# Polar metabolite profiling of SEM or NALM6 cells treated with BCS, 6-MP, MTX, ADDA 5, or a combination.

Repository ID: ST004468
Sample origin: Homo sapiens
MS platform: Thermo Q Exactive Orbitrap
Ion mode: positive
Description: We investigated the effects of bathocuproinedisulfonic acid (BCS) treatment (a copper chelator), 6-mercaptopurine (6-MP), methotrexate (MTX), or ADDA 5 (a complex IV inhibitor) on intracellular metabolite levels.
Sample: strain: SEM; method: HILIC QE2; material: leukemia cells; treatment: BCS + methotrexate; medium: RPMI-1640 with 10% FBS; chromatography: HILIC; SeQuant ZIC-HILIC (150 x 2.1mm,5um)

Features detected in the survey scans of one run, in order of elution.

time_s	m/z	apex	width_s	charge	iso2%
1134	400.837	3.0e5	20	-	-
1134	678.813	2.8e5	26	-	-
1134	75.200	2.7e5	10	-	-
1134	551.841	2.5e5	10	-	-
1134	822.741	2.3e5	26	-	-
1134	82.089	1.8e5	10	-	-
1135	823.294	6.2e5	19	2	-
1135	655.831	6.2e5	26	1	-
1135	340.898	5.7e5	10	-	-
1135	666.321	4.8e5	26	-	-
1135	700.767	4.6e5	25	-	-
1135	772.284	3.3e5	22	-	-
1135	638.796	3.3e5	26	-	-
1135	549.869	3.0e5	28	-	-
1135	634.848	2.6e5	28	-	-
1137	128.993	6.3e5	22	-	-
1137	572.822	3.3e5	10	-	-
1137	887.266	3.1e5	10	-	-
1137	302.905	3.0e5	32	-	-
1137	168.939	2.9e5	38	-	-
1137	812.303	2.3e5	23	-	-
1137	234.077	2.0e5	25	-	-
1138	128.969	5.6e5	17	-	-
1138	72.081	2.0e5	47	-	-
1139	163.112	2.0e5	65	-	-
1139	111.055	1.6e5	65	-	-
1141	100.112	2.0e5	66	-	-
1141	357.908	1.7e5	15	-	-
1142	180.964	2.4e5	24	-	-
1142	73.196	1.7e5	9	-	-
1142	420.318	1.5e5	9	-	-
1145	128.949	1.7e6	12	-	-
1145	149.023	1.3e6	106	-	-
1145	131.086	5.7e5	606	-	-
1145	425.287	2.4e5	10	-	-
1147	237.163	2.5e5	31	-	-
1147	84.964	2.5e5	7	-	-
1147	213.160	2.2e5	56	-	-
1148	135.080	5.1e5	75	-	-
1148	128.966	1.9e5	7	-	-
1148	186.944	1.9e5	19	-	-
1150	139.123	2.1e5	66	-	-
1150	170.096	1.9e5	70	-	-
1150	158.154	1.6e5	62	-	-
1151	226.937	1.7e5	13	-	-
1154	146.165	1.6e6	224	-	-
1154	172.153	2.6e5	66	-	-
1154	140.971	2.1e5	21	-	-
1156	279.159	2.0e5	72	-	-
1157	674.746	2.2e5	9	-	-
1159	396.848	1.4e6	12	1	-
1159	462.820	8.4e5	10	-	-
1159	502.812	5.4e5	10	-	-
1159	568.784	4.6e5	10	-	-
1159	334.873	3.2e5	11	-	-
1159	418.856	2.4e5	12	-	-
1159	608.776	2.4e5	12	-	-
1159	440.838	2.3e5	12	-	-
1159	546.803	1.7e5	9	-	-
1159	524.820	1.6e5	10	-	-
1162	478.794	5.7e5	9	-	-
1162	119.086	4.1e5	41	-	-
1162	518.786	3.3e5	9	-	-
1162	224.912	3.0e5	12	-	-
1162	584.758	2.7e5	9	-	-
1162	214.090	1.6e5	62	-	-
1163	184.920	1.6e6	15	-	-
1163	372.829	1.1e6	11	1	14
1163	412.822	7.7e5	11	-	-
1163	600.732	2.0e5	8	-	-
1163	534.760	1.8e5	11	-	-
1165	494.768	4.3e5	9	-	-
1165	268.863	3.7e5	15	-	-
1165	350.847	2.0e5	12	-	-
1166	178.873	1.4e6	6	-	-
1166	388.803	7.6e5	12	-	-
1166	428.796	5.8e5	11	-	-
1166	616.705	1.8e5	9	-	-
1166	472.786	1.6e5	9	-	-
1166	550.735	1.5e5	11	-	-
1168	200.894	1.5e6	20	-	-
1168	322.832	1.5e6	18	-	-
1168	444.770	4.4e5	17	-	-
1168	510.742	3.7e5	12	-	-
1168	324.830	2.8e5	17	-	-
1168	390.801	1.9e5	12	-	-
1168	366.821	1.6e5	17	-	-
1169	526.716	3.0e5	17	-	-
1171	404.777	5.8e5	23	-	-
1171	406.775	1.6e5	35	-	-
1172	284.837	4.9e5	23	-	-
1172	460.744	3.0e5	35	-	-
1172	542.690	2.2e5	34	-	-
1174	338.806	1.1e6	35	1	25
1174	420.751	4.8e5	34	-	-
1174	382.795	2.1e5	34	-	-
1174	422.749	1.9e5	32	-	-
1174	260.857	1.9e5	21	-	-
1175	216.868	7.7e5	24	-	-
1175	250.051	2.0e5	43	-	-
1175	179.064	1.8e5	69	-	-
1175	218.866	1.8e5	24	-	-
1175	160.894	1.5e5	24	-	-
1177	184.920	1.7e6	6	-	-
1177	372.829	1.3e6	6	-	-
1177	494.768	3.8e5	5	-	-
1177	308.856	3.1e5	5	-	-
1177	202.892	2.4e5	20	-	-
1177	80.954	2.1e5	24	-	-
1177	420.331	1.7e5	55	1	-
1178	96.928	7.2e5	24	-	-
1180	354.779	7.1e5	29	-	-
1180	232.842	2.5e5	21	-	-
1180	180.872	2.4e5	21	-	-
1180	356.778	2.2e5	31	-	-
1180	398.769	1.8e5	29	-	-
1180	276.831	1.6e5	21	-	-
1181	314.787	7.5e5	20	-	-
1181	436.725	3.1e5	20	-	-
1181	370.753	2.7e5	18	-	-
1181	316.785	2.5e5	20	-	-
1181	558.663	1.7e5	31	-	-
1183	476.718	2.3e5	32	-	-
1189	88.076	6.5e5	53	-	-
1190	250.891	1.2e6	6	-	-
1190	306.858	9.7e5	6	-	-
1190	74.096	9.1e5	32	-	-
1190	290.884	7.1e5	8	-	-
1190	146.926	7.1e5	6	-	-
1190	184.920	6.9e5	6	-	-
1190	372.829	5.0e5	6	-	-
1190	428.796	3.3e5	6	-	-
1190	113.107	2.6e5	86	1	-
1190	510.742	2.2e5	12	-	-
1190	159.113	1.9e5	57	-	-
1192	276.195	6.6e5	62	-	-
1195	171.113	2.3e5	62	-	-
1197	226.180	2.2e5	56	-	-
